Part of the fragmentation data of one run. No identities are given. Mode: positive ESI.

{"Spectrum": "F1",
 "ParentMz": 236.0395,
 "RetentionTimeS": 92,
 "peak_mz": [117.9994, 120.9589, 122.0590, 133.0558, 144.0419, 150.9541, 156.9752, 158.1029, 162.0561, 163.0605, 168.9209, 169.9217, 175.0283, 180.9192, 183.9087, 184.0011, 184.0334, 186.9929, 193.9061, 193.9726, 198.9301, 199.9268, 200.9289, 201.9239, 210.0349, 213.9366, 216.9408, 218.0136],
 "rel": [27, 25, 24, 30, 31, 27, 22, 24, 57, 42, 24, 22, 24, 26, 50, 22, 23, 25, 25, 23, 73, 35, 25, 23, 22, 45, 100, 28]}

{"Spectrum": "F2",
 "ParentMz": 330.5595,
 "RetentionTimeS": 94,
 "peak_mz": [144.0460, 152.9537, 162.0548, 163.0572, 174.0234, 200.0054, 202.0199, 206.0122, 207.0206, 208.0609, 209.0598, 210.0447, 218.0139, 219.0187, 220.0300, 236.0227, 238.0395, 241.9131, 246.0087, 250.0002, 252.0196, 254.0332, 256.0477, 264.0183, 265.0184, 282.0287, 286.0246, 300.0411],
 "rel": [7, 6, 100, 8, 5, 7, 21, 6, 7, 24, 11, 7, 14, 6, 22, 20, 25, 6, 28, 7, 8, 10, 10, 31, 10, 52, 6, 12]}

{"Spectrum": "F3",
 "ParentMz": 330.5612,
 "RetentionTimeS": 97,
 "peak_mz": [134.0613, 144.0447, 162.0555, 184.0056, 192.0326, 200.0017, 202.0165, 204.0112, 206.0139, 208.0590, 210.0465, 218.0121, 220.0292, 221.0295, 224.0216, 236.0208, 237.0274, 237.1719, 238.0370, 246.0087, 254.0324, 256.0527, 264.0182, 282.0305, 283.0304, 283.9954, 300.0334, 302.0195],
 "rel": [14, 14, 100, 15, 10, 9, 16, 7, 20, 9, 9, 9, 22, 7, 14, 23, 10, 7, 21, 16, 13, 21, 28, 37, 12, 9, 8, 7]}

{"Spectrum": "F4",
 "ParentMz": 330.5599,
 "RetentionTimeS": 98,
 "peak_mz": [111.0582, 144.0423, 151.0432, 162.0550, 163.0624, 174.0211, 184.0108, 190.0542, 202.0164, 206.0140, 209.0306, 216.0002, 218.0129, 219.0112, 220.0272, 224.0265, 225.0271, 226.0450, 236.0227, 238.0387, 246.0074, 247.0134, 254.0369, 256.0493, 257.0524, 264.0187, 282.0267, 300.0349],
 "rel": [7, 18, 6, 100, 9, 14, 7, 9, 12, 9, 6, 6, 11, 9, 12, 9, 8, 7, 9, 20, 27, 8, 11, 7, 12, 45, 24, 13]}

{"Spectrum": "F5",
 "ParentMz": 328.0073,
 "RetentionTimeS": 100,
 "peak_mz": [84.0431, 144.0461, 146.0630, 148.0373, 162.0542, 163.0615, 172.0455, 174.0238, 184.0097, 199.9978, 202.0191, 206.0436, 210.0460, 220.0254, 224.0207, 234.1202, 236.0250, 246.0072, 254.0375, 258.0063, 264.0186, 272.1688, 273.0189, 276.8789, 277.9285, 281.9998, 282.0288, 301.0199],
 "rel": [15, 31, 28, 14, 100, 12, 12, 14, 15, 16, 35, 13, 22, 47, 20, 13, 23, 30, 17, 18, 52, 16, 14, 13, 14, 25, 52, 15]}

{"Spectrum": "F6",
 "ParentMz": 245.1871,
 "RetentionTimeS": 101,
 "peak_mz": [72.9994, 99.0653, 110.1425, 117.9303, 120.0872, 144.0455, 146.0621, 148.0398, 153.8081, 162.0549, 163.0595, 172.0060, 174.0212, 190.0211, 197.9828, 199.9982, 202.0183, 206.0121, 206.9864, 210.0431, 216.0002, 218.0114, 220.0296, 224.0266, 231.9868, 236.0251, 238.0415, 242.0295],
 "rel": [11, 11, 9, 9, 12, 36, 9, 12, 11, 100, 13, 15, 12, 11, 10, 9, 22, 30, 10, 18, 11, 32, 35, 14, 10, 14, 29, 9]}

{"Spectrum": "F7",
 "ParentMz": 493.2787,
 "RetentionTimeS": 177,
 "peak_mz": [104.0514, 110.1008, 119.0480, 120.0622, 136.0789, 140.0690, 155.1195, 156.1258, 171.0914, 183.1097, 198.1638, 212.1772, 214.1927, 229.2051, 241.0422, 243.0556, 251.0704, 265.0880, 266.0864, 273.1243, 322.1332, 341.1081, 422.2064, 452.2579, 464.2574, 466.2733, 476.2520, 493.2787],
 "rel": [14, 15, 18, 28, 17, 13, 29, 15, 16, 23, 15, 23, 22, 32, 14, 15, 31, 41, 16, 21, 21, 21, 16, 16, 16, 18, 14, 100]}

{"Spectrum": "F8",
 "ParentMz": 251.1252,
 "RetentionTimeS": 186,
 "peak_mz": [91.0563, 97.9899, 103.0561, 104.0555, 105.0862, 110.0716, 115.9583, 116.8598, 121.9954, 134.0139, 150.0616, 161.1052, 169.0988, 170.9574, 173.0955, 180.0452, 194.0835, 198.9327, 200.9563, 205.9182, 207.1142, 209.1314, 215.0343, 216.9394, 219.0643, 234.9529, 235.1588, 238.9142],
 "rel": [13, 11, 10, 13, 12, 11, 16, 13, 10, 12, 11, 20, 19, 10, 10, 11, 10, 31, 11, 10, 19, 16, 12, 28, 11, 100, 10, 11]}

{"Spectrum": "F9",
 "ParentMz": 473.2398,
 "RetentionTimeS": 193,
 "peak_mz": [77.8854, 87.0790, 107.9958, 112.0741, 114.1015, 115.0959, 159.0743, 171.0795, 187.1458, 190.1240, 200.1432, 208.0356, 208.1349, 219.0671, 255.0984, 256.1013, 268.1677, 281.1161, 297.1110, 301.2151, 348.1122, 367.2021, 368.1899, 396.1820, 410.2085, 414.1919, 438.2026, 473.2372],
 "rel": [17, 18, 17, 17, 20, 26, 27, 31, 17, 30, 28, 23, 20, 29, 30, 34, 19, 20, 47, 24, 19, 25, 62, 17, 26, 22, 24, 100]}

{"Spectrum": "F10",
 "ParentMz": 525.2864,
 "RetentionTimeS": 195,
 "peak_mz": [116.0874, 120.0694, 120.0833, 129.1017, 143.1204, 163.1266, 170.0981, 177.0482, 184.0686, 204.1022, 209.1313, 211.1053, 251.1112, 253.1883, 255.1152, 266.0966, 288.1491, 298.0939, 310.1352, 313.1076, 387.0782, 424.9832, 428.4323, 436.2031, 460.5400, 510.2073, 517.3584, 525.2880],
 "rel": [11, 12, 18, 19, 19, 14, 12, 12, 18, 11, 12, 13, 13, 12, 13, 12, 11, 13, 13, 11, 14, 13, 12, 11, 13, 15, 13, 100]}

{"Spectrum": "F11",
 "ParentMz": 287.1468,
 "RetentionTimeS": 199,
 "peak_mz": [79.0529, 91.0529, 108.9979, 113.0637, 125.0731, 135.9910, 142.0308, 144.0996, 151.0920, 158.0654, 161.0385, 162.0517, 167.0421, 181.9198, 199.0481, 205.0603, 210.1070, 212.0623, 213.1667, 215.1261, 216.1280, 217.1315, 220.0598, 230.0469, 234.9514, 239.8768, 284.0601, 287.1457],
 "rel": [5, 5, 5, 6, 5, 5, 4, 4, 5, 4, 4, 5, 4, 4, 4, 4, 4, 4, 4, 79, 8, 8, 5, 4, 5, 4, 5, 100]}

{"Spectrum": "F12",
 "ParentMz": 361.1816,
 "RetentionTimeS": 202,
 "peak_mz": [98.1000, 116.0060, 122.0370, 144.1424, 157.0966, 164.0341, 174.1221, 175.1203, 176.1399, 176.8450, 183.0073, 186.9792, 187.0880, 198.1394, 210.1559, 214.1081, 241.1144, 250.0630, 256.8835, 269.9264, 289.1618, 289.2230, 290.1655, 292.1004, 313.2092, 348.0526, 358.3979, 361.1828],
 "rel": [9, 9, 8, 9, 11, 11, 9, 9, 10, 9, 8, 11, 9, 9, 8, 9, 8, 8, 8, 10, 100, 9, 13, 8, 19, 8, 9, 65]}

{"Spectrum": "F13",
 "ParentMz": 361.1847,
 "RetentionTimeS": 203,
 "peak_mz": [105.0800, 132.0191, 137.0641, 146.0341, 151.0102, 167.0395, 168.0791, 181.0601, 188.0709, 195.0622, 197.0831, 197.1026, 212.0160, 226.0930, 229.9956, 231.1179, 237.0953, 254.9119, 255.9635, 275.9007, 285.1131, 289.1632, 290.1366, 290.1668, 308.9022, 309.1118, 331.3895, 361.1843],
 "rel": [14, 13, 13, 11, 15, 14, 13, 14, 17, 13, 12, 13, 13, 12, 11, 14, 15, 14, 12, 13, 12, 100, 14, 17, 12, 12, 13, 60]}

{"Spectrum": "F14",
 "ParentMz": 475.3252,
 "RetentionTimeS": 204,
 "peak_mz": [82.9858, 84.0842, 105.0698, 115.0893, 116.0748, 120.0797, 136.0742, 158.0804, 165.0057, 195.0816, 243.1312, 258.1820, 273.1964, 277.8922, 279.1701, 297.1148, 322.2113, 335.0511, 338.7510, 344.8742, 352.1966, 355.1126, 359.3772, 386.8124, 414.1820, 414.3011, 473.2431, 475.3252],
 "rel": [10, 12, 10, 10, 10, 12, 17, 10, 10, 10, 12, 11, 12, 10, 19, 14, 10, 10, 10, 10, 11, 15, 12, 10, 10, 10, 15, 100]}

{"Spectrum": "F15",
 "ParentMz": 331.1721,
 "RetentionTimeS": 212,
 "peak_mz": [97.9938, 117.0537, 128.0724, 136.9363, 155.0884, 159.0743, 174.0252, 189.1303, 193.0982, 197.0079, 198.0277, 202.1190, 203.0754, 227.0608, 245.0681, 245.1147, 247.0730, 247.1576, 251.0891, 251.1713, 252.8879, 259.0453, 259.1516, 260.1589, 261.1389, 272.0379, 329.1973, 331.1725],
 "rel": [6, 7, 7, 7, 7, 6, 6, 9, 7, 7, 6, 6, 6, 9, 13, 6, 18, 6, 6, 7, 6, 7, 100, 7, 6, 9, 6, 37]}

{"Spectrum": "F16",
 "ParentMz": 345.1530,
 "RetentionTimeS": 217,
 "peak_mz": [81.0665, 110.9744, 112.0808, 112.1149, 115.0829, 115.9525, 123.1155, 128.0633, 136.0735, 160.9880, 189.0373, 199.9485, 207.0722, 211.1225, 215.0847, 245.0699, 257.1260, 261.1483, 268.0880, 269.0980, 273.1320, 274.1333, 275.0164, 277.1072, 277.9418, 295.0844, 328.1909, 345.1555],
 "rel": [14, 14, 23, 14, 14, 15, 16, 18, 15, 15, 16, 15, 16, 15, 14, 16, 15, 14, 14, 14, 100, 38, 14, 14, 15, 15, 14, 80]}

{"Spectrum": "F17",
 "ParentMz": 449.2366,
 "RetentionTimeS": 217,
 "peak_mz": [95.0544, 107.0742, 112.0765, 128.1060, 137.0991, 141.1060, 171.1107, 180.1022, 198.0639, 206.1149, 222.0726, 243.1236, 247.1324, 274.1929, 290.0865, 308.9068, 321.0826, 328.3602, 334.6618, 343.1522, 365.2119, 377.2149, 377.2602, 378.2202, 405.4268, 440.2520, 447.1614, 449.2359],
 "rel": [12, 9, 8, 8, 9, 9, 8, 26, 10, 12, 8, 13, 9, 8, 8, 10, 9, 9, 9, 8, 13, 83, 14, 43, 9, 11, 9, 100]}

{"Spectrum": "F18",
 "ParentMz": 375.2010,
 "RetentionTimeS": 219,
 "peak_mz": [58.9944, 99.0857, 105.0718, 133.0146, 169.1349, 170.0591, 175.1483, 179.0701, 188.9827, 197.0553, 201.0830, 201.1196, 205.1287, 213.1609, 219.0259, 227.1015, 247.0700, 268.1304, 281.1127, 298.1281, 303.1773, 303.2245, 304.1828, 310.1067, 338.4072, 350.1513, 360.2408, 375.1981],
 "rel": [4, 5, 5, 4, 4, 10, 5, 6, 4, 5, 7, 4, 4, 6, 4, 4, 4, 4, 5, 4, 100, 6, 14, 4, 4, 4, 4, 56]}

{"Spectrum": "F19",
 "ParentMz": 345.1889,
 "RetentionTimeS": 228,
 "peak_mz": [104.0535, 168.1385, 170.0333, 215.1267, 238.9510, 273.1684, 274.1712, 275.1747, 310.1790, 318.6955, 345.1887],
 "rel": [2, 3, 2, 3, 2, 100, 13, 3, 2, 2, 66]}

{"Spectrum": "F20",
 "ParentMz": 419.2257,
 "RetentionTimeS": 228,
 "peak_mz": [84.0461, 129.0710, 136.1210, 141.0730, 147.1197, 163.1520, 170.0281, 173.0771, 210.1071, 236.0925, 249.1008, 253.0587, 268.1175, 275.0562, 281.2195, 313.2020, 318.9050, 321.1179, 330.7748, 345.1181, 347.2056, 348.2114, 349.2093, 350.2148, 357.2138, 379.9348, 417.2716, 419.2233],
 "rel": [6, 5, 6, 6, 5, 6, 5, 6, 5, 5, 7, 5, 5, 5, 5, 6, 6, 7, 5, 6, 100, 15, 7, 7, 5, 6, 7, 67]}

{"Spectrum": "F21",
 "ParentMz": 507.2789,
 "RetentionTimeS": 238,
 "peak_mz": [81.0450, 107.0536, 136.0884, 153.0570, 159.0865, 164.0800, 171.1158, 180.1144, 204.0930, 243.0997, 278.1208, 293.1221, 295.9011, 304.9700, 324.0874, 353.1522, 362.4464, 364.0313, 378.1483, 396.6526, 410.2162, 435.2571, 436.2592, 437.2574, 443.2353, 446.2202, 451.0203, 507.2762],
 "rel": [8, 7, 8, 7, 8, 10, 9, 9, 13, 7, 7, 10, 7, 7, 8, 7, 9, 7, 9, 7, 7, 80, 21, 8, 7, 7, 7, 100]}

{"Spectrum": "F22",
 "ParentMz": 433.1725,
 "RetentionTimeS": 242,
 "peak_mz": [97.0664, 106.0727, 109.0664, 135.0837, 144.0684, 145.0699, 157.1045, 161.0990, 191.1147, 196.0741, 199.1509, 221.0337, 222.1170, 231.1940, 232.0775, 243.1421, 247.0855, 249.1930, 261.1354, 268.1139, 350.2851, 351.2010, 361.2195, 362.2219, 363.2184, 379.2256, 418.1556, 433.1723],
 "rel": [7, 6, 6, 8, 7, 6, 6, 6, 6, 6, 9, 6, 7, 6, 6, 8, 9, 6, 6, 6, 6, 9, 100, 15, 6, 7, 8, 92]}

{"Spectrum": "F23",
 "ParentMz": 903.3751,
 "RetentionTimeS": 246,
 "peak_mz": [108.9606, 120.0816, 124.0481, 129.1081, 158.9665, 189.1275, 201.1322, 241.1038, 303.7805, 310.1509, 315.1211, 371.1014, 419.2402, 439.1642, 459.1629, 463.1827, 464.1892, 464.3147, 465.0903, 514.6127, 523.4487, 591.2921, 627.5004, 717.3221, 755.5464, 819.8071, 834.9603, 873.1215],
 "rel": [7, 7, 6, 8, 6, 6, 6, 10, 7, 7, 10, 6, 6, 6, 6, 100, 34, 6, 6, 6, 7, 6, 7, 7, 6, 6, 7, 6]}

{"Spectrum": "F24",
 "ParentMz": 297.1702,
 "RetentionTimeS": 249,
 "peak_mz": [108.0832, 110.0618, 124.0781, 126.0908, 127.0939, 136.0732, 164.0712, 166.0858, 176.0722, 180.1030, 204.0703, 211.1237, 212.1273, 213.1344, 219.0963, 223.1271, 224.1325, 225.1365, 229.0668, 239.1544, 241.1652, 269.1311, 270.1375, 271.1440, 283.1446, 284.1466, 285.1599, 286.1609],
 "rel": [13, 20, 19, 14, 14, 26, 35, 18, 13, 14, 15, 50, 25, 18, 15, 14, 18, 44, 13, 20, 15, 14, 26, 27, 22, 13, 100, 26]}

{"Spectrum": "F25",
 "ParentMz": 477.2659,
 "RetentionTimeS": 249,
 "peak_mz": [110.9805, 120.0793, 121.1053, 147.1131, 167.0213, 170.0252, 180.1073, 211.0631, 229.0723, 238.0786, 250.0974, 269.1173, 308.7307, 318.2161, 329.9071, 351.1768, 355.1796, 368.3487, 369.1958, 400.8721, 405.2440, 406.2482, 407.2506, 433.1473, 435.0655, 451.1628, 475.2742, 477.2663],
 "rel": [4, 5, 4, 5, 4, 4, 5, 7, 5, 4, 4, 4, 5, 4, 4, 5, 5, 4, 13, 4, 100, 19, 7, 5, 4, 5, 6, 80]}

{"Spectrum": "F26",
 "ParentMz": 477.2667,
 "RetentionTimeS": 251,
 "peak_mz": [145.1011, 151.0786, 166.0901, 211.0626, 229.0750, 235.1341, 239.0922, 243.0926, 247.0895, 269.1060, 301.1148, 303.1653, 333.1725, 335.3567, 351.1812, 352.1806, 353.1226, 355.1237, 369.0602, 369.1927, 405.2463, 406.2486, 407.2580, 420.7556, 433.1517, 451.1656, 462.9789, 477.2658],
 "rel": [7, 6, 5, 12, 15, 9, 6, 6, 7, 7, 6, 6, 5, 6, 11, 11, 7, 6, 6, 8, 65, 27, 8, 7, 9, 9, 6, 100]}

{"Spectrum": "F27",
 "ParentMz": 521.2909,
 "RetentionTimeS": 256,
 "peak_mz": [110.0721, 190.1319, 195.1132, 198.1562, 199.1088, 223.0305, 231.1235, 251.0196, 261.1161, 291.2483, 292.1764, 295.2057, 296.1028, 316.1487, 333.1723, 337.2232, 342.6699, 351.1818, 378.1528, 396.8505, 428.8526, 435.2276, 447.2179, 449.2706, 449.3368, 450.2762, 464.8372, 521.2929],
 "rel": [6, 6, 8, 5, 5, 5, 5, 5, 5, 5, 6, 7, 6, 5, 6, 6, 5, 12, 7, 5, 6, 7, 5, 48, 7, 23, 6, 100]}

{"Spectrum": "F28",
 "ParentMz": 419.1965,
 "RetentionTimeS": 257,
 "peak_mz": [116.0681, 132.0739, 153.0717, 164.0315, 169.1038, 173.0492, 191.0602, 209.0728, 231.0880, 249.1006, 273.1732, 274.1664, 287.1113, 289.1272, 292.0019, 300.0222, 307.1399, 331.2193, 341.0966, 345.1869, 346.1970, 347.1748, 347.8597, 348.1729, 351.3760, 355.2275, 417.2112, 419.1933],
 "rel": [22, 17, 20, 16, 17, 17, 39, 50, 52, 46, 19, 31, 35, 47, 16, 15, 38, 17, 16, 84, 15, 70, 15, 23, 15, 15, 17, 100]}

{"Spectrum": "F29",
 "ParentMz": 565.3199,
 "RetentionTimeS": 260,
 "peak_mz": [84.0468, 85.0284, 136.0607, 138.0622, 146.0945, 158.1105, 193.0850, 223.1525, 228.0643, 251.0797, 259.1061, 281.1928, 289.1827, 304.1620, 306.9001, 310.2000, 329.1571, 340.0991, 340.9612, 351.2200, 389.2856, 423.1040, 447.6622, 457.1420, 463.4158, 493.3017, 538.2430, 565.3189],
 "rel": [13, 14, 11, 19, 12, 11, 11, 12, 12, 11, 12, 13, 12, 17, 12, 12, 14, 15, 12, 11, 12, 13, 13, 15, 12, 22, 16, 100]}

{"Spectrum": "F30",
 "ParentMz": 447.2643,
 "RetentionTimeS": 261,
 "peak_mz": [95.0874, 97.0299, 107.0923, 108.8465, 116.0703, 125.0978, 129.1026, 134.0270, 136.0593, 140.1066, 177.0530, 182.1506, 197.1307, 202.0342, 253.1904, 263.9323, 318.8902, 318.9689, 323.0757, 327.1045, 340.1577, 347.1560, 352.4244, 375.2349, 376.2379, 395.2895, 395.9366, 432.3491],
 "rel": [11, 4, 5, 5, 4, 5, 5, 14, 7, 4, 5, 4, 4, 4, 5, 5, 4, 5, 4, 5, 5, 5, 4, 100, 30, 5, 4, 5]}

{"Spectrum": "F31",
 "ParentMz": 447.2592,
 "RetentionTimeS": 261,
 "peak_mz": [85.0668, 88.0265, 105.0718, 120.0772, 124.0782, 134.0300, 137.0642, 140.1078, 159.1206, 179.0382, 201.1958, 253.2048, 259.0740, 273.1800, 281.7430, 283.1629, 317.1916, 320.0952, 333.1689, 363.0459, 364.8777, 371.0899, 371.9597, 375.2350, 376.2382, 377.2416, 445.2694, 447.2566],
 "rel": [5, 6, 4, 7, 7, 7, 4, 5, 6, 4, 4, 5, 5, 6, 4, 4, 7, 4, 4, 4, 4, 5, 5, 100, 23, 4, 9, 68]}

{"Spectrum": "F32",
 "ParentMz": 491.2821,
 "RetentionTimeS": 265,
 "peak_mz": [95.0524, 98.9723, 162.0466, 173.1346, 187.0908, 250.1386, 255.1673, 261.1516, 311.2406, 313.2021, 314.2077, 333.1745, 351.1042, 351.1856, 352.1869, 365.1541, 369.1964, 371.2009, 389.8484, 419.2611, 419.3186, 420.2647, 421.2710, 422.2577, 443.1589, 475.3249, 489.3177, 491.2820],
 "rel": [9, 4, 4, 4, 4, 5, 4, 7, 5, 8, 4, 9, 4, 8, 6, 4, 12, 5, 4, 87, 5, 14, 11, 4, 5, 5, 9, 100]}

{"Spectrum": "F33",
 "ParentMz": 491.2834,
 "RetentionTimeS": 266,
 "peak_mz": [83.0529, 121.0684, 129.1026, 130.0862, 203.1385, 265.1054, 271.1239, 295.1052, 323.1151, 331.2163, 332.0380, 332.1285, 333.1786, 351.1872, 351.2225, 352.1888, 353.1989, 369.1959, 387.2052, 401.2511, 419.2626, 420.2640, 421.2654, 430.8555, 433.2790, 475.3119, 489.3141, 491.2819],
 "rel": [4, 7, 7, 7, 7, 5, 6, 6, 4, 10, 5, 4, 6, 23, 5, 5, 5, 7, 8, 5, 100, 34, 5, 5, 5, 5, 5, 86]}

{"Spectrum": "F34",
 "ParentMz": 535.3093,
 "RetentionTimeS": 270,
 "peak_mz": [164.1158, 201.0803, 203.1066, 265.1885, 269.1602, 275.0695, 278.1903, 284.8751, 308.0714, 336.0346, 352.2379, 361.0187, 393.1844, 407.8967, 427.3099, 429.2290, 447.2322, 459.2314, 462.4620, 463.2865, 464.2949, 465.2149, 486.2172, 505.9998, 510.9981, 518.1411, 533.3396, 535.3098],
 "rel": [6, 5, 5, 5, 5, 5, 10, 5, 5, 5, 5, 5, 5, 5, 5, 9, 6, 5, 5, 74, 20, 5, 5, 5, 5, 5, 7, 100]}

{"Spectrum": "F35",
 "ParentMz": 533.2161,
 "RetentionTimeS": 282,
 "peak_mz": [85.0833, 94.9943, 116.0724, 142.9385, 228.1573, 239.1507, 281.0693, 304.1895, 335.0547, 337.1649, 341.2391, 342.2505, 351.8832, 368.0935, 368.2652, 391.6915, 395.0034, 405.8513, 410.0673, 413.2695, 414.4314, 417.2399, 429.2339, 438.1732, 455.0444, 462.2121, 463.2328, 531.3276],
 "rel": [15, 14, 29, 100, 13, 15, 14, 15, 14, 14, 20, 20, 17, 16, 13, 14, 14, 15, 13, 14, 14, 14, 14, 16, 13, 14, 16, 15]}

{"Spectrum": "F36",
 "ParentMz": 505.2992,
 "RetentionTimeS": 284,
 "peak_mz": [102.0535, 103.0763, 105.0882, 131.0899, 175.1125, 197.1268, 198.1494, 200.1088, 275.1946, 301.9090, 302.1750, 304.8522, 329.9004, 340.0623, 340.6748, 343.9261, 351.3801, 355.2588, 365.8278, 381.2044, 396.7874, 428.1073, 433.2765, 434.2828, 435.2867, 447.2826, 481.2392, 505.2975],
 "rel": [5, 4, 5, 4, 5, 4, 4, 4, 4, 5, 4, 4, 5, 4, 4, 5, 8, 5, 4, 4, 4, 4, 100, 16, 6, 6, 5, 94]}

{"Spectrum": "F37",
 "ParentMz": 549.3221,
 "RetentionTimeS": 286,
 "peak_mz": [95.0543, 125.0797, 129.1024, 184.1331, 187.1091, 227.0474, 259.1986, 273.1787, 298.9110, 312.1986, 363.2457, 364.9648, 385.1405, 385.2225, 396.3120, 411.7596, 432.7261, 433.3148, 439.8307, 451.2650, 455.7823, 477.3027, 478.3036, 479.3193, 532.1945, 547.3661, 547.4501, 549.3234],
 "rel": [4, 4, 6, 4, 4, 4, 4, 4, 4, 4, 4, 4, 4, 4, 4, 4, 5, 4, 4, 4, 4, 69, 18, 8, 4, 4, 4, 100]}

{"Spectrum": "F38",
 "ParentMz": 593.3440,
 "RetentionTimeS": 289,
 "peak_mz": [173.1345, 180.1010, 189.1329, 189.1671, 287.1542, 301.1021, 329.1589, 343.1673, 344.1714, 345.1797, 346.1807, 355.2637, 369.2081, 373.2729, 387.2045, 411.2233, 429.2422, 431.2778, 465.2492, 466.2335, 468.2408, 469.2510, 470.2671, 471.2677, 521.3281, 522.3324, 591.3191, 593.3472],
 "rel": [6, 6, 4, 6, 5, 5, 5, 17, 28, 11, 8, 7, 4, 5, 5, 5, 8, 6, 17, 6, 10, 13, 24, 5, 40, 15, 9, 100]}

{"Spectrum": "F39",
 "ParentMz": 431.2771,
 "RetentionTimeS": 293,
 "peak_mz": [91.0562, 93.0724, 108.0515, 109.1023, 133.1017, 157.0797, 161.1374, 191.1450, 192.1385, 195.1331, 199.1554, 205.1173, 215.0546, 221.0165, 224.0739, 225.1673, 249.1209, 263.1375, 280.2600, 312.1215, 355.0702, 355.2614, 371.1588, 373.1991, 391.2195, 411.2245, 429.2574, 431.2748],
 "rel": [6, 7, 6, 10, 7, 5, 13, 9, 5, 9, 5, 6, 6, 5, 5, 5, 5, 6, 6, 6, 5, 8, 6, 5, 5, 8, 12, 100]}

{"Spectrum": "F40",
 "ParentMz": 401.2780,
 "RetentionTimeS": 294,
 "peak_mz": [83.0908, 101.8668, 105.0698, 109.1059, 120.0772, 121.1054, 123.0449, 126.0957, 135.0722, 136.0605, 149.1010, 181.1404, 219.0376, 232.9323, 252.9051, 258.0733, 265.1017, 274.1402, 275.0131, 306.9023, 327.2660, 332.8785, 344.3685, 348.0971, 355.2624, 363.2980, 373.2796, 401.2762],
 "rel": [12, 11, 14, 10, 10, 11, 10, 10, 11, 10, 10, 10, 10, 12, 10, 11, 10, 21, 10, 12, 11, 12, 10, 11, 10, 14, 10, 100]}

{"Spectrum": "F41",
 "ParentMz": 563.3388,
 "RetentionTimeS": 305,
 "peak_mz": [86.1003, 95.0892, 131.0819, 145.1058, 164.9213, 191.0212, 191.1696, 207.0177, 256.0715, 261.1867, 329.1963, 335.1309, 337.1039, 342.8206, 373.8596, 401.7762, 423.7661, 486.0101, 491.3177, 491.3892, 492.3209, 493.3257, 505.3396, 516.2573, 526.1853, 531.7909, 547.3431, 563.3401],
 "rel": [6, 5, 5, 5, 5, 5, 5, 6, 5, 5, 7, 5, 6, 5, 5, 6, 5, 6, 56, 5, 13, 7, 6, 5, 5, 5, 5, 100]}

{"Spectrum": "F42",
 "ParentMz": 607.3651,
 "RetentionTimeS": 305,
 "peak_mz": [166.0875, 179.1577, 271.0875, 279.9238, 315.0572, 348.1971, 357.2809, 396.6959, 397.8291, 402.8329, 413.2602, 415.2263, 418.3733, 445.8043, 480.6650, 490.0329, 514.8242, 518.7966, 530.9706, 535.3474, 536.3499, 537.3467, 555.2875, 561.2010, 570.2606, 586.0775, 605.3714, 607.3633],
 "rel": [4, 4, 4, 5, 4, 4, 4, 5, 4, 4, 4, 4, 4, 4, 4, 5, 5, 5, 4, 40, 13, 5, 4, 6, 5, 4, 5, 100]}

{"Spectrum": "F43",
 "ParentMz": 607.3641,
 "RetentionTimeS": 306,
 "peak_mz": [99.0909, 132.1012, 146.0604, 158.9613, 192.9382, 251.1329, 282.1031, 289.1524, 301.7117, 313.2038, 365.1660, 390.1503, 401.2583, 405.8571, 420.2253, 422.8089, 447.8128, 453.2730, 455.1923, 457.0434, 469.0639, 485.5806, 518.4525, 535.3423, 536.3461, 537.3458, 590.3798, 607.3661],
 "rel": [6, 4, 4, 5, 6, 4, 5, 4, 6, 4, 4, 5, 5, 5, 5, 4, 4, 4, 5, 4, 5, 4, 4, 31, 9, 7, 5, 100]}

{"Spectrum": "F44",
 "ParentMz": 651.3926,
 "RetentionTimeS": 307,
 "peak_mz": [54.9599, 81.0664, 84.0831, 111.0748, 150.0686, 165.0974, 214.1021, 275.1646, 335.1938, 387.1522, 409.1978, 409.7489, 418.8246, 420.3517, 437.1413, 452.8337, 454.0182, 460.4497, 477.9447, 478.1751, 502.1915, 526.5683, 579.3751, 580.3721, 584.7569, 643.2690, 649.2847, 651.3934],
 "rel": [7, 7, 11, 7, 7, 7, 6, 7, 6, 7, 7, 9, 7, 6, 7, 9, 7, 6, 6, 7, 7, 7, 30, 32, 8, 7, 9, 100]}

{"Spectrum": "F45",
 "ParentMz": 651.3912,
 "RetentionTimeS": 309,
 "peak_mz": [84.0449, 131.0888, 140.0689, 177.0633, 183.1796, 213.1523, 244.1322, 295.1084, 297.1610, 313.1269, 331.8929, 350.3114, 363.1861, 371.3848, 384.3376, 392.9950, 425.2057, 444.0562, 450.2567, 452.7828, 487.2703, 519.2299, 526.0992, 535.1847, 536.9844, 579.3745, 580.3637, 651.3917],
 "rel": [6, 12, 6, 6, 7, 7, 6, 7, 7, 6, 6, 6, 6, 6, 7, 6, 6, 6, 7, 7, 7, 6, 6, 6, 6, 30, 7, 100]}

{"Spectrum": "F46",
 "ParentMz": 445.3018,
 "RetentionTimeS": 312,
 "peak_mz": [119.0870, 121.1033, 128.9919, 132.0809, 136.9270, 153.1003, 179.1048, 183.1238, 187.0338, 203.0726, 213.1059, 263.9219, 269.9206, 288.1946, 307.2763, 313.1988, 314.1444, 334.8985, 350.0957, 353.2516, 359.8675, 373.2415, 373.8716, 380.2254, 389.8487, 427.2483, 428.3049, 445.3044],
 "rel": [5, 8, 6, 5, 5, 13, 6, 6, 5, 6, 5, 5, 6, 6, 5, 6, 6, 5, 6, 7, 8, 5, 5, 5, 7, 9, 7, 100]}

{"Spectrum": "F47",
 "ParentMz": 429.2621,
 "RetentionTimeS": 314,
 "peak_mz": [98.1080, 107.0855, 113.0596, 134.9453, 135.1182, 145.0007, 163.1419, 167.1784, 177.1706, 187.1562, 207.1840, 210.1447, 236.1721, 255.2074, 271.0847, 272.0938, 276.0166, 283.0714, 288.0989, 289.9236, 312.9196, 331.8931, 339.8719, 389.2700, 408.8087, 415.1800, 417.8903, 429.2594],
 "rel": [14, 15, 12, 12, 17, 14, 13, 12, 12, 12, 12, 13, 12, 29, 12, 12, 14, 12, 13, 13, 14, 12, 14, 15, 15, 19, 17, 100]}

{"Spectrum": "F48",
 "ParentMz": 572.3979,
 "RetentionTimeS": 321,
 "peak_mz": [103.0772, 106.9982, 131.0689, 142.9396, 147.1269, 193.1236, 232.9446, 233.1935, 247.1540, 261.0714, 293.1957, 300.1775, 300.8943, 354.8767, 382.8542, 391.0191, 391.3455, 422.3477, 425.8275, 429.3298, 429.8448, 455.3150, 464.7132, 467.2150, 505.3291, 513.4094, 544.2410, 548.3708],
 "rel": [24, 24, 48, 73, 23, 27, 24, 25, 42, 26, 24, 27, 23, 24, 24, 26, 23, 23, 25, 24, 26, 25, 26, 24, 100, 35, 23, 31]}

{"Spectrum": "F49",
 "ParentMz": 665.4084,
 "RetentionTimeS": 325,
 "peak_mz": [137.1014, 147.0762, 153.1037, 157.8854, 163.0782, 166.0619, 168.1074, 231.0754, 251.1110, 326.1233, 352.8384, 396.1221, 416.0873, 436.7385, 441.1575, 471.2882, 482.3359, 489.2984, 511.7842, 515.8488, 516.3817, 518.4030, 538.5653, 539.3037, 572.2944, 593.3885, 594.3835, 665.4061],
 "rel": [6, 6, 6, 6, 6, 8, 6, 6, 6, 7, 6, 8, 6, 6, 6, 7, 6, 7, 6, 6, 6, 9, 6, 7, 7, 25, 8, 100]}

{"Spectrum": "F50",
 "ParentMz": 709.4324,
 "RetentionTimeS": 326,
 "peak_mz": [84.0814, 121.1011, 124.0813, 132.9871, 241.1995, 261.1548, 299.7814, 307.2274, 357.2737, 373.1415, 396.8586, 450.2310, 461.8206, 498.9453, 510.9168, 517.2813, 521.3223, 539.8858, 549.7228, 574.3272, 588.7039, 592.5980, 619.8301, 635.9395, 637.4082, 639.3229, 706.5701, 709.4333],
 "rel": [9, 8, 8, 8, 9, 8, 10, 9, 16, 11, 8, 8, 9, 9, 8, 8, 8, 8, 9, 8, 10, 8, 10, 8, 10, 8, 9, 100]}

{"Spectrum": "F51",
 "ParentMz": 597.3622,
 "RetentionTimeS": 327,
 "peak_mz": [87.0567, 110.0736, 121.0940, 124.0773, 126.0922, 138.0909, 145.0269, 158.0929, 162.0563, 173.1320, 180.1025, 181.1068, 182.1111, 214.0500, 258.1416, 275.1286, 303.1687, 305.1845, 327.1546, 363.0118, 369.1967, 397.8057, 425.8151, 467.2836, 488.7448, 522.2186, 541.3927, 553.0370],
 "rel": [2, 3, 3, 4, 3, 3, 3, 2, 3, 3, 100, 14, 3, 2, 3, 3, 11, 5, 3, 3, 3, 3, 2, 2, 2, 3, 2, 2]}

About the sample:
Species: Mus musculus
Mass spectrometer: maXis
Treatment: pHMO in drinking water
Treatment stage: Pre-treatment
Time: d0 pre treatment
Material: feces
Method: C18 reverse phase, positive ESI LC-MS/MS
